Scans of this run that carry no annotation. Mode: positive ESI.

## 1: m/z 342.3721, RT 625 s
198.2219:138 212.2318:98 254.2810:999 255.2867:196 256.2983:220 272.2970:768 273.3015:185 282.3200:380 300.3249:100 340.3914:460

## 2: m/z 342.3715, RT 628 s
240.2642:83 254.2831:999 255.2881:131 256.2975:129 272.2918:639 273.3016:165 282.3157:161 310.3442:107 340.3901:179 342.3737:100

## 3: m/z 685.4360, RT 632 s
110.1024:39 150.0434:38 193.0671:39 237.1154:38 245.1606:36 263.2248:38 615.4930:999 616.4884:330 617.4983:103 685.4308:846

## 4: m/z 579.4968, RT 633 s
268.3017:22 282.3242:41 296.3272:45 300.2905:32 300.3253:144 301.3278:45 324.3615:24 576.6424:50 577.6469:39 579.4951:999

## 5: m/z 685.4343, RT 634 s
127.0375:41 187.1032:36 262.2519:54 335.2423:37 377.3202:35 615.4947:375 616.4979:161 617.5105:40 683.5945:40 685.4363:999

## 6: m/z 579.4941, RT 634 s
268.2964:52 282.3186:32 296.3317:62 300.3266:182 301.3304:39 324.3568:41 352.3949:29 562.6285:29 576.6474:71 579.4971:999

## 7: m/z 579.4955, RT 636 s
268.3011:31 282.2756:37 284.3215:27 296.3283:62 300.3259:175 324.3631:36 352.3902:26 576.6428:37 577.6483:51 579.4958:999

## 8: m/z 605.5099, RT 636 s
267.2689:70 272.3195:16 284.3531:16 296.3296:62 323.2021:18 323.3326:83 340.4011:21 352.3945:52 370.3618:19 605.5101:999

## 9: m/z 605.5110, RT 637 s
267.2633:63 268.2711:26 270.3179:27 284.3315:54 296.3325:28 323.3304:51 340.3924:35 352.3967:36 590.6555:30 605.5104:999

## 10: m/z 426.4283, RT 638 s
226.2531:32 254.2859:34 256.2906:69 272.2907:84 313.3681:33 338.3774:444 339.3784:93 340.3930:79 382.4035:203 424.4863:999

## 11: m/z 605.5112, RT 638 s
267.2719:91 284.3260:34 296.3356:65 300.3308:39 323.3300:70 328.3576:27 352.3968:41 356.3879:28 590.6581:38 605.5120:999

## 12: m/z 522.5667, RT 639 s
239.2411:52 267.2698:94 268.3069:37 270.3134:111 296.3385:48 352.3604:45 370.3730:63 506.5581:38 520.5690:63 522.5618:999

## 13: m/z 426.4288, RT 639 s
172.2078:46 254.2809:49 256.3008:58 272.2932:83 282.3226:46 284.3345:47 338.3751:180 339.3774:87 340.3946:50 424.4867:999

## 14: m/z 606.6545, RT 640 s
267.2675:98 268.2675:42 282.3163:34 284.3343:42 296.3276:48 323.3374:85 352.3574:37 590.6567:51 604.6255:38 606.6528:999

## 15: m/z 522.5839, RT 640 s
240.2397:407 256.3099:393 270.2775:479 282.3176:934 296.3259:600 312.3635:486 352.3643:603 354.3701:486 370.3785:809 520.5825:999

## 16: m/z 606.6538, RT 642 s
267.2630:70 282.3207:72 296.3362:74 298.3465:66 323.3267:118 352.3582:57 352.3923:101 604.6370:62 604.6784:73 606.6580:999

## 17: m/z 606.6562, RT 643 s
267.2729:45 268.2683:74 284.3342:59 296.3333:99 323.3268:113 352.3981:93 356.3893:72 590.6559:40 604.6660:42 606.6580:999

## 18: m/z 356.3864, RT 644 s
160.1716:40 226.2501:80 228.2733:43 244.2659:78 254.2837:40 268.2972:54 286.3094:52 338.3380:43 338.3769:78 354.4050:999

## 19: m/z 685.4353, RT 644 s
144.1101:45 189.0079:47 323.1415:47 685.4340:999

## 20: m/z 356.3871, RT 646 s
202.2169:36 216.0707:52 244.2631:77 254.2790:50 256.3127:36 276.1575:35 283.1798:38 310.3466:98 354.4118:999 356.3896:140

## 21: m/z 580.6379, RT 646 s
267.2668:54 268.2977:82 270.3161:62 296.3361:89 300.3260:264 301.3306:88 324.3611:117 352.4019:54 578.6522:999 580.6356:659

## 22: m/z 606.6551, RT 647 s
267.2668:105 268.2675:41 282.3164:49 284.3283:51 296.3286:63 323.3335:167 352.3859:50 590.6625:39 604.6639:55 606.6537:999

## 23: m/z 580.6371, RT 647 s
267.2729:99 282.3146:97 284.3279:121 296.3273:89 300.3249:462 301.3270:79 324.3636:112 338.3784:116 578.6525:999 580.6347:747

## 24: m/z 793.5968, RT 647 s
111.0071:73 195.0999:186 316.1272:73 420.3157:66 491.3605:154 492.3806:67 513.3447:171 514.3436:62 607.4008:88 793.5881:999

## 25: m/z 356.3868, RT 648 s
100.1153:52 118.1293:40 202.2240:47 212.2363:42 268.3007:58 272.2983:47 300.3261:55 310.3445:124 354.4070:999 356.3893:73

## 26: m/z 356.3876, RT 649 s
160.1143:38 255.2921:51 268.3025:47 310.3400:217 311.3399:46 354.4104:999 356.3839:138

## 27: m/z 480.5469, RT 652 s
256.2982:32 282.3140:16 284.3275:26 300.3248:33 328.3321:17 338.3790:45 340.3938:21 356.3876:227 357.3895:60 480.5492:999

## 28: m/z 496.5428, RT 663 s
282.3158:91 284.3294:38 300.3240:999 301.3286:174 302.3303:34 494.5640:396 496.5436:35

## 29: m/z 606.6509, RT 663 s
267.2672:59 282.3138:80 296.3324:119 323.3357:96 326.3828:39 340.3918:91 590.6325:77 604.6210:65 604.6757:78 606.6480:999

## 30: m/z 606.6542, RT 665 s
267.2702:76 282.3166:46 284.3345:46 296.3282:66 323.3280:42 328.3498:24 352.3928:87 591.6595:24 604.6386:33 606.6554:999

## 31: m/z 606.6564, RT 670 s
267.2640:142 268.2741:44 284.3350:99 296.3300:77 323.3272:89 352.3897:78 370.3680:54 590.6613:59 604.6707:58 606.6514:999

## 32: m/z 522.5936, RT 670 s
239.2394:48 267.2676:63 268.3040:65 270.3020:53 282.3179:62 298.3373:33 323.3332:49 370.3615:50 520.5832:128 522.5938:999

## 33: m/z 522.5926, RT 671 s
268.2984:37 270.3104:98 282.3163:106 284.3295:87 323.3348:48 328.3514:36 338.3772:38 370.3662:38 520.5788:157 522.5904:999

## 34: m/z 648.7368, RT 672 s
124.1276:35 254.2846:36 282.3168:40 284.2878:37 338.3729:36 340.4032:35 341.4025:45 356.3453:39 646.7192:187 648.7324:999

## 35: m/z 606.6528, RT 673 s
267.2615:66 296.3278:45 300.3286:24 323.3333:79 352.3565:48 352.3920:62 370.3562:26 604.6402:28 604.6727:61 606.6575:999

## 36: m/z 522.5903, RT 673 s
268.2987:100 270.3120:78 284.3258:66 286.3123:28 296.3305:119 300.3213:53 323.3269:47 324.3363:36 520.5852:142 522.5920:999

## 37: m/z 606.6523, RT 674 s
267.2644:65 282.3167:37 296.3246:84 298.3168:36 300.3195:46 323.3265:113 324.3291:43 352.3951:61 604.6758:31 606.6546:999

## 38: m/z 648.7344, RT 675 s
138.1248:31 184.9803:36 197.1888:30 324.3231:38 328.3515:88 340.3932:74 408.4486:39 646.6503:37 646.7177:186 648.7328:999

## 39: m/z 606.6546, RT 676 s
267.2672:138 268.2711:42 282.3132:53 297.3373:37 323.3311:59 340.3885:64 352.3641:39 352.3930:72 604.6753:43 606.6552:999

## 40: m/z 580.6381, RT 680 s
270.3225:66 282.3138:91 284.3315:76 296.3352:142 300.3250:427 301.3264:66 562.6283:57 577.6457:54 578.6482:999 580.6335:659

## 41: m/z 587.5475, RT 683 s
177.0934:20 283.2963:30 296.3366:26 305.1366:25 523.9627:21 552.4958:19 558.0120:23 559.0051:21 584.5846:21 587.5484:999

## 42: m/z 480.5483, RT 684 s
228.2666:36 256.3142:20 282.3153:27 300.3228:27 328.3576:49 338.3851:21 356.3849:122 357.3878:37 478.5300:24 480.5496:999

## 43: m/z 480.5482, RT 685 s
256.3008:51 257.3051:18 282.3178:42 284.3329:19 310.3438:15 328.3550:59 356.3883:125 357.3873:48 478.5474:16 480.5481:999

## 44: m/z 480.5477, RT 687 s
100.1180:19 256.2989:68 284.3242:29 300.3226:21 310.3422:27 328.3593:57 329.3702:24 356.3888:145 357.3843:33 480.5494:999

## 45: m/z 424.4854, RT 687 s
207.0277:36 256.3067:35 282.3120:44 284.3304:43 300.3268:285 301.3328:49 310.3410:41 338.3729:91 356.3884:85 424.4848:999

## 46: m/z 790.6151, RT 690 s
164.9314:48 362.2708:82 420.2667:268 421.2841:53 492.3620:50 722.6267:999 723.6245:493 724.6234:172 724.6684:64 725.6272:75

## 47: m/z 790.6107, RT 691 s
286.3190:38 419.9883:42 420.2704:315 421.2707:56 421.3152:41 493.3790:39 722.6260:999 723.6296:518 724.6223:209 741.4426:38

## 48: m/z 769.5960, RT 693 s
109.0728:76 109.1022:74 195.0969:239 467.3811:117 489.3522:76 491.3677:149 513.3605:260 575.5092:159 597.4929:100 769.6012:999

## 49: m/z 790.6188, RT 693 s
120.9872:80 124.0904:67 341.2767:59 420.2673:167 421.2705:67 502.3253:56 722.5323:58 722.6307:999 723.6315:430 724.6367:172

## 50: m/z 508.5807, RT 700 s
256.3015:28 257.3055:13 272.2949:14 284.3299:24 338.3775:12 340.3911:8 356.3870:107 357.3944:18 506.5629:10 508.5803:999

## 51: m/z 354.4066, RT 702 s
147.1195:52 221.1170:74 236.1312:69 338.3506:55 354.4066:999

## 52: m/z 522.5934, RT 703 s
239.2334:69 268.3000:102 270.3156:61 282.3214:54 284.3309:59 296.3383:60 329.3582:74 338.3779:60 520.5782:134 522.5898:999

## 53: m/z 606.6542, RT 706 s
267.2673:82 284.3260:44 296.3288:59 323.3281:107 326.3780:34 328.3622:38 352.3846:68 354.3753:27 590.6640:53 606.6545:999

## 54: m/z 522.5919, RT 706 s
239.2388:53 268.3004:72 270.3090:84 282.3166:50 284.2977:43 284.3309:58 328.3561:178 338.3882:42 520.5742:85 522.5932:999

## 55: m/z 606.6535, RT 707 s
267.2697:88 282.3203:33 284.3272:37 296.3297:89 323.3301:53 352.3809:48 591.6516:43 604.6218:46 604.6697:39 606.6546:999

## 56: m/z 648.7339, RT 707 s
202.0108:35 317.1740:38 321.1710:43 328.3584:50 336.3299:34 338.3669:33 340.3885:65 389.1729:30 646.7238:118 648.7333:999

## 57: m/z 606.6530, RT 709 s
267.2693:33 296.3277:64 300.3278:29 323.3313:41 352.3900:65 356.3865:48 370.3760:27 590.6290:26 604.6468:49 606.6564:999

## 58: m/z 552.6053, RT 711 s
267.2634:104 296.3286:279 297.3301:74 300.3232:75 338.3788:80 356.3856:892 357.3898:227 534.5907:85 550.5873:999 552.6018:628

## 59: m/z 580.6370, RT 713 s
282.3172:123 296.3275:116 297.3383:62 300.3245:485 301.3286:104 338.3772:102 352.3884:77 353.3951:126 578.6494:999 580.6340:755

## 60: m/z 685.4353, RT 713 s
135.9686:64 253.1017:55 313.1609:55 389.3664:55 563.4749:57 578.6320:67 619.5291:107 682.5770:56 685.4324:999

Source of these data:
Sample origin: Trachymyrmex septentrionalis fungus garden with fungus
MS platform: maXis
Sample: strain: JKS1884; extract: dichloromethane-methanol 2:1; method: C18 reverse phase, ESI positive, maXis Q-TOF; material: fungus garden
Data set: 3D Trachymyrmex septentrionalis fungus garden colonized with JKS1884 - deconstruction
Repository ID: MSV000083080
